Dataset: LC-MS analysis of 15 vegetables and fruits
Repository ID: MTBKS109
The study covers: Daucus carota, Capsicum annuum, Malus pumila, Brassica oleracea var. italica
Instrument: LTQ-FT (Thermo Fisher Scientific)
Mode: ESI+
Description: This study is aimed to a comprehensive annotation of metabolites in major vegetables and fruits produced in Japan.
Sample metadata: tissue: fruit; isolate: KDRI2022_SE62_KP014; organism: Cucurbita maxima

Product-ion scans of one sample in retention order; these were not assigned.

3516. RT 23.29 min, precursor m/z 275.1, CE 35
M/Z,I (%)
125.0,10
131.8,5
134.9,5
163.2,5
175.1,11
185.0,17
201.4,13
203.1,6
211.1,5
215.0,5
218.0,8
227.0,6
229.9,22
230.9,5
231.8,5
234.0,11
239.0,6
257.1,100

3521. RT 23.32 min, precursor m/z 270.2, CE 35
M/Z,I (%)
252.9,100

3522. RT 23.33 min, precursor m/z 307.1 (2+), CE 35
M/Z,I (%)
129.9,90
131.0,4
176.1,3
179.0,4
242.6,36
260.7,5
269.6,36
275.6,54
289.1,8
298.5,91
299.1,10
355.1,100
356.1,6
381.1,7
409.2,11
484.1,68
485.2,7
538.2,13

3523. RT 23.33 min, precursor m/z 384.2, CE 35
M/Z,I (%)
132.0,100
252.8,2

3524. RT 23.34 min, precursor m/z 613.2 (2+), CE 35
M/Z,I (%)
355.1,81
409.2,3
466.2,8
484.2,100
569.2,5
595.2,21

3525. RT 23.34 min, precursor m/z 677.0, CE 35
M/Z,I (%)
307.2,100
364.3,60
406.9,49
424.9,46
508.4,26
514.1,18
530.3,26
551.0,37
598.3,82
658.9,90
660.2,43

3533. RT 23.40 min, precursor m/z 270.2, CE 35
M/Z,I (%)
252.9,100

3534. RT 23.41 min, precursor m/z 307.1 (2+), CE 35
M/Z,I (%)
129.9,90
131.0,4
176.1,4
242.7,27
260.9,6
269.6,42
275.6,56
289.1,10
298.5,93
299.2,15
355.1,100
356.1,10
381.0,6
409.1,12
466.2,5
484.1,63
485.3,8
538.3,17

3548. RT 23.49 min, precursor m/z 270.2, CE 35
M/Z,I (%)
252.9,100

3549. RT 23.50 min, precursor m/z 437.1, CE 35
M/Z,I (%)
162.0,6
179.0,25
233.0,8
245.0,2
290.1,3
308.0,100
362.2,4
390.9,8
392.1,2
419.2,3

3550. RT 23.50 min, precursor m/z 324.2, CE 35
M/Z,I (%)
212.0,3
268.1,100

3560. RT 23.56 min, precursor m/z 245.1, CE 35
M/Z,I (%)
112.8,100
227.0,3

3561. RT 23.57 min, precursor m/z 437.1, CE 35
M/Z,I (%)
161.9,6
178.9,30
188.0,2
205.0,3
233.0,11
290.1,4
308.1,100
362.1,3
391.1,3
419.1,3

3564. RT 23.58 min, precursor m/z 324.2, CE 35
M/Z,I (%)
212.0,4
268.1,100

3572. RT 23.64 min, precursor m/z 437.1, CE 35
M/Z,I (%)
161.9,7
178.9,26
205.0,3
233.0,10
290.1,3
308.1,100
362.1,4

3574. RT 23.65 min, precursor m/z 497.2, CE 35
M/Z,I (%)
171.1,12
239.1,16
245.1,72
253.1,31
277.0,22
303.3,18
305.0,83
321.0,11
334.9,27
375.0,64
389.3,14
408.9,15
432.4,11
450.7,11
451.5,11
453.0,19
478.9,100
481.3,13

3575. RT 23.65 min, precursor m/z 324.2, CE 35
M/Z,I (%)
212.0,2
268.1,100

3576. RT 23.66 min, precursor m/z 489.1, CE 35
M/Z,I (%)
193.0,15
200.2,22
326.1,21
327.3,19
328.5,26
339.2,19
352.0,11
376.1,16
387.1,26
398.9,48
401.2,19
426.8,41
453.0,19
456.2,44
458.8,14
469.1,100
470.8,52
471.6,49

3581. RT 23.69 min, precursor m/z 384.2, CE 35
M/Z,I (%)
131.9,100

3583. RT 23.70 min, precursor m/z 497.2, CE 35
M/Z,I (%)
144.5,9
171.1,6
245.1,36
252.8,40
305.1,40
307.2,9
334.9,36
347.3,5
350.2,14
390.7,11
404.9,7
405.7,21
409.1,34
423.7,5
438.4,9
451.1,30
453.1,17
478.9,100

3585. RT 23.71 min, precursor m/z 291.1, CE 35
M/Z,I (%)
111.1,7
129.1,12
129.9,17
146.9,22
150.9,14
157.9,8
159.0,17
161.3,7
201.0,12
230.1,10
232.1,10
233.4,9
245.0,58
249.1,13
255.3,19
263.0,15
273.1,100
282.1,8

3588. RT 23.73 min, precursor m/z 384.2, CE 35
M/Z,I (%)
131.9,100

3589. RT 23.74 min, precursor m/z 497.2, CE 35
M/Z,I (%)
184.9,6
245.0,19
252.9,51
266.9,12
305.1,40
307.1,14
334.8,25
340.7,10
363.9,7
379.1,9
390.9,29
409.1,11
414.0,11
445.1,13
451.0,15
460.5,6
468.6,9
479.0,100

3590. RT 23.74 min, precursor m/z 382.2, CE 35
M/Z,I (%)
131.9,100
235.1,5

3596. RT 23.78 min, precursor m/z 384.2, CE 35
M/Z,I (%)
132.0,100

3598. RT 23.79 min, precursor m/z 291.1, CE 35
M/Z,I (%)
108.9,10
121.1,6
150.9,31
159.0,30
161.9,11
173.0,10
175.1,7
178.9,10
193.1,12
216.0,10
217.1,10
231.7,15
244.3,8
245.1,23
246.1,9
249.1,14
255.2,12
272.9,100

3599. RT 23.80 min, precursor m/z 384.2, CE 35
M/Z,I (%)
132.0,100
133.0,60
136.0,4
222.9,2
250.1,3
285.4,2
295.0,6
339.2,2
344.0,12
349.2,2
367.0,10
375.9,3

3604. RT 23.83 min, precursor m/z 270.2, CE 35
M/Z,I (%)
137.9,2
252.9,100

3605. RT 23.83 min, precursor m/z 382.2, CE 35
M/Z,I (%)
132.0,100
235.1,4
251.1,2
364.0,4

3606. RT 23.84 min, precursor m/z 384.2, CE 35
M/Z,I (%)
131.9,100
133.0,67
136.1,3
295.1,8
339.2,5
340.9,4
344.1,5
348.7,7
355.2,3
356.2,2
367.1,12
368.0,3

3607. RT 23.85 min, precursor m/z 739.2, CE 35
M/Z,I (%)
506.1,64
559.3,38
577.0,92
641.0,60
694.7,100
703.8,47

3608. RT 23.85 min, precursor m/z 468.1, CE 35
M/Z,I (%)
143.3,9
143.9,47
272.0,2
306.1,100
450.1,4

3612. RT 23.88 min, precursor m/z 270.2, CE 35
M/Z,I (%)
229.0,2
252.9,100

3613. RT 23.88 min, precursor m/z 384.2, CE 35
M/Z,I (%)
131.9,100
133.0,65
136.0,3
175.2,3
223.2,2
252.9,3
295.0,3
343.8,3
349.0,2
367.0,15

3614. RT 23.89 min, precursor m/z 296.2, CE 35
M/Z,I (%)
116.9,5
138.9,7
182.1,7
193.8,7
200.2,6
220.3,8
236.1,21
250.0,9
251.1,49
251.9,11
253.5,10
254.9,15
260.0,7
261.2,8
267.8,12
269.1,8
278.1,100
279.1,15

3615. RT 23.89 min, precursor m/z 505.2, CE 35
M/Z,I (%)
252.8,100
255.3,45
308.4,29
310.4,25
313.1,19
344.9,47
356.4,28
374.1,64
414.6,23
424.3,42
425.1,34
441.2,26
442.8,27
459.1,24
464.1,24
469.1,62
472.8,48
488.2,23

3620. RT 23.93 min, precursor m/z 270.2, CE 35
M/Z,I (%)
138.0,2
252.2,13
252.9,100

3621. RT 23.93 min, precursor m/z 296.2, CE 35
M/Z,I (%)
116.9,18
161.0,9
191.9,13
196.0,16
214.5,19
216.3,11
232.9,11
250.2,41
251.0,39
252.3,10
253.2,11
254.9,65
260.2,10
275.3,22
276.1,19
278.0,100
278.8,51
287.6,33

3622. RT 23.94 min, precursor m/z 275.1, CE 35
M/Z,I (%)
99.0,3
103.0,3
108.7,4
113.0,18
122.8,4
125.1,4
145.0,5
152.2,3
184.9,7
187.3,3
199.0,4
205.0,9
215.1,3
219.0,3
228.9,11
233.9,20
257.0,100
265.7,14

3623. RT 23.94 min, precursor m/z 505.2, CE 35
M/Z,I (%)
147.1,11
186.2,15
203.1,17
211.0,19
245.3,7
253.0,24
308.2,8
311.2,26
313.2,100
359.3,24
360.5,7
362.0,14
390.0,55
405.1,18
415.4,19
443.1,18
459.4,34
487.3,40

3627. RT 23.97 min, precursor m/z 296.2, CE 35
M/Z,I (%)
88.7,8
197.0,6
206.0,8
232.5,21
236.0,16
247.0,9
248.2,6
250.0,13
250.9,45
251.7,8
253.9,12
254.9,20
260.2,5
264.0,5
267.9,10
273.2,12
278.1,100
279.0,15

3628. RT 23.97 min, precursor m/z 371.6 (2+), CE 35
M/Z,I (%)
129.9,4
298.6,4
307.1,100
334.3,10
353.1,2
355.0,4
363.1,6
437.2,3
484.2,3
613.2,2

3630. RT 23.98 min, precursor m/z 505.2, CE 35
M/Z,I (%)
175.1,37
253.0,44
255.1,31
265.1,36
283.1,35
309.2,100
310.2,38
312.8,40
319.1,21
371.4,57
373.3,36
387.0,66
392.2,29
415.0,29
431.8,43
445.2,24
481.3,98
487.2,67

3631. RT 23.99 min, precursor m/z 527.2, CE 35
M/Z,I (%)
275.3,11
301.2,7
304.7,8
335.5,7
349.2,4
365.2,29
393.0,11
394.1,6
396.1,10
401.1,6
429.1,5
431.6,5
440.9,26
467.2,9
480.9,11
483.0,4
504.2,5
509.2,100

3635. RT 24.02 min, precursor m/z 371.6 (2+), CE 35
M/Z,I (%)
130.0,4
298.5,3
307.1,100
334.2,12
340.2,2
353.1,2
355.2,4
363.1,6
437.1,2
484.2,3
613.2,2

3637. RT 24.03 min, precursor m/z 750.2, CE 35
M/Z,I (%)
369.2,41
440.7,74
468.9,24
481.7,68
590.1,27
602.3,47
615.1,12
652.1,34
668.6,22
673.7,100
695.9,83

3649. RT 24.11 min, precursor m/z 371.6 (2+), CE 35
M/Z,I (%)
130.0,3
176.9,3
209.1,3
269.5,3
298.5,3
307.1,100
334.1,11
340.1,4
353.1,4
355.1,4
363.0,9
437.1,2
484.2,4
613.1,2

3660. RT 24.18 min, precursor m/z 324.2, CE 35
M/Z,I (%)
212.0,3
268.1,100

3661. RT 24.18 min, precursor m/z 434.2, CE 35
M/Z,I (%)
136.0,6
147.0,2
165.0,14
182.0,100
302.1,2
389.2,3
416.0,3

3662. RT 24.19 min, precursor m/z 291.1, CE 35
M/Z,I (%)
128.7,18
150.5,14
151.1,13
158.9,13
164.8,10
170.1,11
178.2,8
189.9,8
214.7,10
216.0,9
229.3,16
235.2,10
245.0,46
246.8,17
262.9,63
273.0,100
273.7,10
290.9,9

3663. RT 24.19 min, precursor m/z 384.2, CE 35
M/Z,I (%)
132.0,100
222.1,4
253.0,3
267.1,2
284.0,3
292.8,5
302.0,2
337.8,2
351.1,3
366.1,14
367.0,2
372.3,2

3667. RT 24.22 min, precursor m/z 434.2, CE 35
M/Z,I (%)
136.0,6
147.0,5
165.0,19
182.0,100

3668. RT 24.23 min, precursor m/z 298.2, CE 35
M/Z,I (%)
163.0,4
182.7,5
193.0,6
194.1,4
202.0,4
239.2,5
248.5,5
252.4,21
253.1,67
257.1,22
263.0,19
269.9,7
274.7,6
278.0,19
280.1,67
281.3,25
282.0,100
289.3,19

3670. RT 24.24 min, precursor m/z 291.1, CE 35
M/Z,I (%)
129.0,7
137.0,6
151.0,15
189.0,32
190.9,4
211.1,5
217.0,5
227.0,13
229.1,9
245.0,24
247.1,20
249.1,15
258.9,8
262.9,26
270.8,5
272.5,44
273.1,100
282.2,21

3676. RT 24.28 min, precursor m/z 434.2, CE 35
M/Z,I (%)
136.0,6
147.0,4
164.9,14
182.0,100

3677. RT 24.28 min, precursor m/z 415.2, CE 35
M/Z,I (%)
130.0,5
147.0,8
253.0,100
398.2,3

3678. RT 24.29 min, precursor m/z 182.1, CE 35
M/Z,I (%)
135.9,25
164.9,100

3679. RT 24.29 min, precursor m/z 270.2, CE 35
M/Z,I (%)
251.4,2
252.4,28
253.0,100

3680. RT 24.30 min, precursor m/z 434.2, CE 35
M/Z,I (%)
136.0,7
137.0,4
147.1,4
148.0,2
165.0,17
166.0,13
182.0,100
183.0,89
232.0,4
273.1,3
389.2,3
390.3,4
398.8,2
406.3,3
417.0,5

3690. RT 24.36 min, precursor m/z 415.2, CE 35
M/Z,I (%)
129.9,5
147.0,8
236.0,3
253.1,100
398.2,3

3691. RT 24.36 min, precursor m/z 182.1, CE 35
M/Z,I (%)
135.9,26
164.9,100

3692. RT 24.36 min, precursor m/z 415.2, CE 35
M/Z,I (%)
129.9,9
131.0,3
146.9,10
148.1,6
237.0,4
253.1,79
254.1,100
284.1,9
397.7,3
399.1,4

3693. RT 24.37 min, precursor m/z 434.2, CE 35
M/Z,I (%)
136.0,9
137.0,4
147.0,5
148.0,7
165.1,22
166.0,12
182.0,100
183.0,94
232.1,4
389.1,5

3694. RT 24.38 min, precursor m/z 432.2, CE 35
M/Z,I (%)
136.0,7
147.0,4
165.0,14
182.0,100

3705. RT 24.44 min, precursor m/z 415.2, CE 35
M/Z,I (%)
129.9,6
147.0,8
236.0,2
253.0,100
398.2,3

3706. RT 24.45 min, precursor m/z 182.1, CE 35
M/Z,I (%)
135.9,25
164.9,100

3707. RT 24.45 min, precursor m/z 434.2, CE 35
M/Z,I (%)
136.0,8
137.0,4
147.1,4
148.0,5
164.9,13
166.0,10
182.0,100
183.0,76
389.1,4

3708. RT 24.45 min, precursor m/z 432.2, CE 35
M/Z,I (%)
136.0,6
147.0,6
165.0,14
182.0,100

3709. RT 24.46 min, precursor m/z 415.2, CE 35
M/Z,I (%)
129.9,6
131.0,2
147.0,7
148.0,3
237.1,4
253.1,47
254.1,100
284.1,30
370.3,3
397.9,4
399.1,7

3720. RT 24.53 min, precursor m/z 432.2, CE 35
M/Z,I (%)
136.0,9
147.0,3
165.0,19
181.9,100

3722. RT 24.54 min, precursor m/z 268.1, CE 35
M/Z,I (%)
135.9,100

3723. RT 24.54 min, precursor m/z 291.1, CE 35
M/Z,I (%)
108.9,7
138.8,5
151.0,25
159.0,22
207.1,5
221.1,7
231.0,6
235.9,6
245.1,15
246.9,9
249.3,8
250.0,7
255.3,7
263.1,18
272.2,22
273.2,100
274.1,8
281.3,7

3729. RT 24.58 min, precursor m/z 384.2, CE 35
M/Z,I (%)
132.0,100
222.2,3
252.9,3
263.7,4
366.1,9

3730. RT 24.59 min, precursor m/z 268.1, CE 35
M/Z,I (%)
135.9,100
